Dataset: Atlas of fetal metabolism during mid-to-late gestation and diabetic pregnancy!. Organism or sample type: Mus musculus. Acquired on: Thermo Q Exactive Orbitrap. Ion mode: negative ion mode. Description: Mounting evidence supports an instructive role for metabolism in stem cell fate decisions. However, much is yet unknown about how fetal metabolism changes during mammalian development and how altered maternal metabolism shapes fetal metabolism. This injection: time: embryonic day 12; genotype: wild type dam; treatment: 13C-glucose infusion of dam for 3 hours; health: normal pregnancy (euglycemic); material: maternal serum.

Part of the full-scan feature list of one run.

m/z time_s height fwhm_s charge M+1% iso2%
467.956 523 6.9e4 20 - - -
399.022 523 5.0e4 32 - - -
167.056 523 4.8e4 83 - - -
431.020 523 4.6e4 17 - - -
258.920 523 4.3e4 17 - - -
188.938 523 3.6e4 13 - - -
251.074 523 3.3e4 13 - - -
667.206 523 3.3e4 17 - - -
94.991 523 3.2e4 55 - - -
276.931 523 3.1e4 17 - - -
308.153 523 3.1e4 17 - - -
310.999 523 2.8e4 20 - - -
336.897 523 2.7e4 13 - - -
166.956 523 2.6e4 13 - - -
182.979 523 2.5e4 39 - - -
189.039 523 2.2e4 35 - - -
140.976 523 2.2e4 29 - - -
398.128 526 2.8e5 17 - - -
103.029 526 2.1e5 10 - - -
307.150 526 8.4e4 17 - - -
313.170 526 8.2e4 17 - - -
239.033 526 7.0e4 14 - - -
116.958 526 4.7e4 83 - - -
375.025 526 4.0e4 13 - - -
206.045 526 3.5e4 20 - - -
391.002 526 3.3e4 17 - - -
238.126 526 3.0e4 83 - - -
355.005 526 2.4e4 17 - - -
309.156 526 1.9e4 14 - - -
160.948 526 1.6e4 17 - - -
144.966 529 1.4e5 13 - - -
149.026 529 1.4e5 13 - - -
144.993 529 1.4e5 13 - - -
104.033 529 1.1e5 16 - - -
145.060 529 8.7e4 16 - - -
145.019 529 7.0e4 13 - - -
260.088 529 3.4e4 13 - - -
184.952 529 2.4e4 23 - - -
242.990 533 4.2e5 10 - - -
445.015 533 2.8e5 13 - - -
193.034 533 2.7e5 23 - - -
237.987 533 1.2e5 10 - - -
403.074 533 1.0e5 10 - - -
145.030 533 9.7e4 13 - - -
274.140 533 8.6e4 13 - - -
145.006 533 7.7e4 13 - - -
451.124 533 6.9e4 13 - - -
194.037 533 6.9e4 20 - - -
196.044 533 4.7e4 20 - - -
195.041 533 4.4e4 23 - - -
199.054 533 3.1e4 16 - - -
101.033 533 2.8e4 16 - - -
335.046 533 2.7e4 13 - - -
197.047 533 1.9e4 13 - - -
96.957 536 3.3e5 16 - - -
133.012 536 3.0e5 10 - - -
307.006 536 1.8e5 13 - - -
288.996 536 1.7e5 16 - - -
170.995 536 1.5e5 83 - - -
221.059 536 8.6e4 13 - - -
525.939 536 8.0e4 42 - - -
291.011 536 5.3e4 16 - - -
333.058 536 4.4e4 20 - - -
102.037 536 2.9e4 74 - - -
210.007 536 2.5e4 13 - - -
114.956 536 2.0e4 64 - - -
325.183 536 1.7e4 45 - - -
103.002 539 3.9e5 16 - - -
510.858 539 3.2e5 23 - - -
684.828 539 1.6e5 13 - - -
432.854 539 1.6e5 26 - - -
427.005 539 1.3e5 45 1 13 -
178.939 539 1.2e5 13 - - -
398.884 539 1.1e5 13 - - -
706.811 539 1.0e5 13 - - -
182.955 539 8.9e4 61 - - -
256.235 539 6.7e4 86 - - -
804.785 539 6.0e4 13 - - -
490.879 539 5.4e4 13 - - -
184.988 539 4.6e4 80 - - -
652.753 539 4.5e4 13 - - -
112.984 539 3.5e4 77 - - -
186.112 539 3.1e4 83 - - -
95.003 539 2.7e4 49 - - -
142.049 539 2.7e4 77 - - -
228.204 539 2.6e4 80 - - -
135.943 539 2.5e4 55 - - -
96.958 542 5.6e5 16 - - -
96.993 542 5.4e5 13 - - -
140.916 542 5.2e5 16 - - -
96.979 542 4.4e5 13 - - -
586.851 542 4.1e5 13 - - -
195.017 542 3.5e5 13 - - -
220.882 542 3.2e5 13 - - -
158.924 542 3.2e5 16 - - -
96.971 542 3.1e5 19 - - -
96.943 542 3.0e5 16 - - -
194.917 542 3.0e5 13 - - -
318.859 542 2.5e5 13 - - -
194.976 542 2.3e5 16 - - -
122.905 542 2.1e5 16 - - -
238.893 542 1.8e5 16 - - -
608.835 542 1.8e5 19 - - -
300.849 542 1.6e5 13 - - -
496.861 542 1.5e5 13 - - -
118.950 542 1.5e5 42 - - -
392.903 542 1.4e5 13 - - -
96.981 542 1.4e5 13 - - -
398.825 542 1.3e5 13 - - -
96.972 542 1.2e5 16 - - -
292.936 542 1.2e5 16 - - -
96.963 542 1.1e5 16 - - -
336.869 542 9.2e4 16 - - -
176.997 542 8.2e4 13 - - -
806.748 542 6.7e4 13 - - -
78.976 542 6.2e4 13 - - -
176.926 542 6.1e4 13 - - -
196.893 542 5.9e4 23 - - -
496.802 542 5.7e4 13 - - -
78.950 542 5.6e4 13 - - -
202.872 542 5.6e4 13 - - -
171.138 542 5.1e4 83 - - -
624.800 542 5.1e4 16 - - -
185.026 542 3.7e4 83 - - -
720.935 542 2.6e4 23 - - -
124.039 542 1.6e4 58 - - -
132.973 545 1.2e5 13 - - -
412.868 545 1.2e5 26 1 21 -
510.842 545 1.0e5 19 1 27 -
632.780 545 8.7e4 23 - - -
258.990 545 6.9e4 23 - - -
487.035 545 6.8e4 26 - - -
356.967 545 6.5e4 19 - - -
244.963 545 5.9e4 89 - - -
428.854 545 5.8e4 26 - - -
601.985 545 5.4e4 23 - - -
180.951 545 4.2e4 39 - - -
277.032 545 3.9e4 26 - - -
454.974 545 3.4e4 19 - - -
728.789 545 2.7e4 16 - - -
241.216 545 2.4e4 55 - - -
250.144 545 2.3e4 61 - - -
111.018 545 2.1e4 68 - - -
117.054 545 2.0e4 52 - - -
334.878 549 4.9e5 29 1 5 -
230.990 549 4.3e5 19 1 27 13
314.904 549 4.0e5 32 - - -
132.997 549 2.9e5 10 - - -
133.053 549 2.6e5 16 - - -
510.992 549 2.5e5 32 1 12 -
133.018 549 2.1e5 13 - - -
261.006 549 2.0e5 22 - - -
133.028 549 1.8e5 16 - - -
133.017 549 1.5e5 16 - - -
172.024 549 1.5e5 16 - - -
238.976 549 1.2e5 13 - - -
163.023 549 1.2e5 23 - - -
704.957 549 1.1e5 29 1 28 -
356.998 549 1.0e5 26 - - -
534.802 549 8.8e4 29 - - -
146.044 549 8.0e4 16 - - -
182.969 549 6.7e4 32 - - -
134.033 549 6.3e4 13 - - -
134.057 549 6.1e4 16 - - -
504.009 549 5.9e4 29 - - -
458.851 549 4.7e4 16 - - -
358.982 549 4.1e4 13 - - -
146.023 549 4.0e4 38 - - -
630.816 549 3.9e4 26 - - -
234.000 549 3.7e4 13 - - -
184.934 549 3.6e4 32 - - -
266.966 549 3.4e4 19 - - -
105.018 549 3.3e4 38 - - -
802.933 549 3.0e4 23 - - -
363.018 549 2.7e4 19 - - -
603.963 552 2.8e5 16 - - -
259.021 552 2.8e5 22 1 13 8
426.020 552 1.7e5 16 - - -
71.012 552 1.4e5 16 - - -
118.012 552 1.0e5 16 - - -
701.939 552 9.8e4 13 - - -
230.996 552 7.3e4 19 - - -
532.840 552 5.9e4 32 - - -
168.989 552 5.7e4 16 - - -
406.032 552 5.1e4 35 - - -
622.958 552 3.5e4 29 - - -
96.007 552 3.2e4 83 - - -
272.946 552 3.1e4 13 - - -
552.800 552 2.6e4 29 - - -
262.031 552 2.5e4 13 - - -
255.912 552 2.5e4 32 - - -
628.928 552 2.4e4 19 - - -
88.002 552 1.6e4 45 - - -
145.122 552 1.5e4 58 - - -
254.912 555 5.4e5 39 - - -
606.981 555 2.1e5 35 1 21 -
530.951 555 1.0e5 22 - - -
236.901 555 9.5e4 35 - - -
295.004 555 7.5e4 22 - - -
198.916 555 7.2e4 35 - - -
625.944 555 7.2e4 13 - - -
132.992 555 6.5e4 19 - - -
434.862 555 5.3e4 22 - - -
454.837 555 5.2e4 19 - - -
265.041 555 4.8e4 22 - - -
723.920 555 4.6e4 13 - - -
374.946 555 4.4e4 19 - - -
726.939 555 4.3e4 16 - - -
252.489 555 4.2e4 13 - - -
394.844 555 3.7e4 19 - - -
329.968 555 3.4e4 13 - - -
157.522 555 2.8e4 29 - - -
308.967 555 2.6e4 13 - - -
185.080 555 2.1e4 29 - - -
216.927 558 3.4e5 39 - - -
509.004 558 2.3e5 29 1 22 -
432.975 558 1.1e5 29 - - -
413.016 558 6.0e4 35 - - -
356.860 558 4.2e4 16 - - -
276.970 558 4.1e4 25 - - -
182.973 558 3.7e4 22 - - -
272.923 558 3.6e4 35 - - -
184.951 558 3.4e4 74 - - -
532.974 558 2.7e4 19 - - -
546.962 558 2.4e4 16 - - -
280.908 558 2.2e4 16 - - -
129.999 558 1.7e4 16 - - -
174.945 562 3.1e5 42 - - -
346.991 562 1.6e5 19 - - -
308.056 562 1.3e5 39 - - -
530.985 562 1.1e5 16 1 24 -
304.990 562 9.3e4 13 - - -
628.963 562 7.4e4 19 - - -
136.960 562 6.6e4 39 - - -
336.886 562 5.5e4 19 - - -
314.879 562 5.1e4 19 - - -
149.007 562 4.3e4 13 - - -
232.901 562 3.6e4 35 - - -
358.885 562 3.2e4 13 - - -
238.909 562 3.2e4 16 - - -
220.898 562 3.0e4 16 - - -
378.885 562 3.0e4 32 - - -
369.004 562 2.9e4 35 - - -
252.923 562 2.9e4 13 - - -
276.894 562 2.5e4 13 - - -
316.043 565 2.7e5 25 - - -
261.072 565 2.1e5 16 - - -
307.150 565 1.6e5 16 1 33 -
313.170 565 1.4e5 16 - - -
433.009 565 1.4e5 19 1 23 -
335.033 565 1.3e5 16 - - -
359.048 565 9.8e4 16 - - -
335.156 565 8.1e4 16 - - -
341.175 565 7.5e4 13 - - -
161.007 565 4.9e4 12 - - -
158.942 565 4.6e4 13 - - -
172.956 565 4.0e4 16 - - -
627.110 565 3.6e4 13 - - -
293.134 565 3.4e4 19 - - -
725.089 565 3.3e4 13 - - -
299.155 565 2.8e4 19 - - -
213.077 565 2.3e4 58 - - -
152.985 568 6.1e5 15 - - -
101.059 568 4.6e5 101 - - -
258.977 568 1.4e5 12 - - -
402.993 568 1.0e5 9 - - -
565.045 568 5.5e4 12 - - -
432.017 568 3.9e4 12 - - -
137.980 568 3.7e4 19 - - -
184.952 568 3.4e4 12 - - -
607.129 571 3.9e5 30 - - -
499.104 571 2.9e5 9 - - -
445.076 571 2.0e5 9 - - -
182.896 571 1.3e5 28 - - -
88.037 574 4.5e5 18 - - -
145.012 577 5.9e5 15 - - -
605.140 577 5.9e5 18 1 43 -
86.023 577 5.8e5 18 - - -
351.014 577 4.7e5 12 - - -
429.967 577 4.3e5 33 - - -
123.004 577 3.9e5 18 - - -
145.024 577 3.7e5 18 - - -
145.028 577 3.3e5 27 - - -
352.013 577 3.2e5 12 - - -
84.007 577 2.7e5 469 - - -
182.989 577 1.2e5 40 - - -
75.007 580 4.0e5 27 - - -
129.065 580 4.0e5 20 - - -
141.065 580 4.0e5 18 - - -
583.013 580 3.8e5 18 - - -
132.047 580 3.6e5 18 - - -
259.021 580 3.3e5 18 - - -
582.800 580 3.2e5 18 - - -
145.519 580 2.6e5 18 - - -
636.083 580 2.1e5 27 - - -
229.045 580 1.8e5 17 - - -
157.096 583 5.8e5 18 - - -
159.112 583 5.4e5 20 - - -
102.018 583 5.2e5 20 - - -
245.077 583 4.9e5 18 - - -
201.050 583 4.2e5 15 - - -
98.023 583 4.1e5 15 - - -
87.030 583 4.0e5 15 - - -
73.021 583 3.9e5 20 - - -
247.055 583 3.9e5 15 - - -
217.082 583 3.6e5 18 - - -
233.076 583 3.6e5 18 - - -
583.547 583 3.4e5 18 - - -
897.235 583 3.3e5 24 - - -
159.076 583 2.5e5 18 - - -
551.108 583 2.2e5 24 - - -
228.074 583 2.2e5 24 - - -
145.794 583 2.1e5 15 - - -
640.089 583 2.0e5 20 - - -
144.028 583 2.0e5 20 - - -
249.071 583 1.9e5 24 - - -
189.086 583 1.7e5 17 - - -
182.935 583 1.3e5 56 - - -
123.026 586 5.8e5 20 - - -
123.056 586 5.2e5 17 - - -
123.077 586 3.9e5 18 - - -
91.243 586 2.7e5 24 - - -
173.495 586 2.7e5 20 - - -
171.076 586 2.5e5 20 - - -
101.548 586 2.3e5 15 - - -
184.984 589 3.9e5 34 - - -
480.084 589 3.3e5 30 - - -
243.506 589 1.9e5 30 - - -
223.485 589 1.4e5 27 - - -
347.999 592 4.0e5 37 - - -
98.965 592 1.1e5 22 - - -
95.979 592 8.7e4 426 - - -
182.898 594 1.3e5 12 - - -
118.997 594 1.1e5 12 - - -
235.169 598 9.3e4 410 - - -
502.167 598 8.1e4 20 - - -
129.054 598 5.6e4 394 - - -
182.969 601 2.6e5 10 - - -
182.971 601 1.3e5 391 - - -
168.979 601 9.6e4 13 - - -
130.086 601 4.0e4 349 - - -
185.026 601 3.7e4 46 - - -
209.029 604 3.5e5 20 - - -
431.014 604 3.4e5 17 1 15 -
165.039 604 1.6e5 17 - - -
391.063 604 1.4e5 16 - - -
201.134 604 1.3e5 17 - - -
133.050 604 8.6e4 393 - - -
313.003 604 6.4e4 13 - - -
473.031 604 6.0e4 13 - - -
632.169 604 6.0e4 43 - - -
115.038 604 5.5e4 391 - - -
719.096 604 4.3e4 13 - - -
171.138 604 4.3e4 391 - - -
161.044 604 3.7e4 384 - - -
190.034 604 3.4e4 20 - - -
134.016 604 2.6e4 13 - - -
96.993 604 2.3e4 36 - - -
119.033 604 1.7e4 275 - - -
411.041 608 3.6e5 16 - - -
449.024 608 2.4e5 17 - - -
335.046 608 1.7e5 16 - - -
182.895 608 8.0e4 10 - - -
585.951 608 7.5e4 16 - - -
329.037 608 6.9e4 17 - - -
627.136 608 6.8e4 13 - - -
661.093 608 5.8e4 16 - - -
239.139 608 5.8e4 388 - - -
182.945 608 3.7e4 36 - - -
505.985 608 3.5e4 23 - - -
524.151 608 2.6e4 13 - - -
96.942 608 1.8e4 63 - - -
185.080 608 1.7e4 367 - - -
185.153 608 1.6e4 364 - - -
96.958 611 3.6e5 10 - - -
194.945 611 1.9e5 13 - - -
174.945 611 1.7e5 17 - - -
118.950 611 1.2e5 17 - - -
216.927 611 9.3e4 13 - - -
308.056 611 7.7e4 13 - - -
176.934 611 6.3e4 17 - - -
254.990 611 5.9e4 13 - - -
172.956 611 5.7e4 17 - - -
254.912 611 5.5e4 20 - - -
467.956 611 4.9e4 13 - - -
427.005 611 4.8e4 13 - - -
198.953 611 3.6e4 17 - - -
180.950 611 2.9e4 13 - - -
137.026 611 1.7e4 220 - - -
611.142 614 3.7e5 13 1 28 -
459.063 614 1.9e5 13 1 18 -
182.954 614 8.7e4 50 - - -
351.055 614 8.2e4 13 - - -
305.067 614 8.0e4 13 - - -
122.966 614 7.1e4 17 - - -
186.963 614 6.3e4 13 - - -
136.960 614 6.1e4 13 - - -
152.034 614 5.2e4 388 - - -
210.971 614 3.6e4 13 - - -
205.034 614 3.4e4 17 - - -
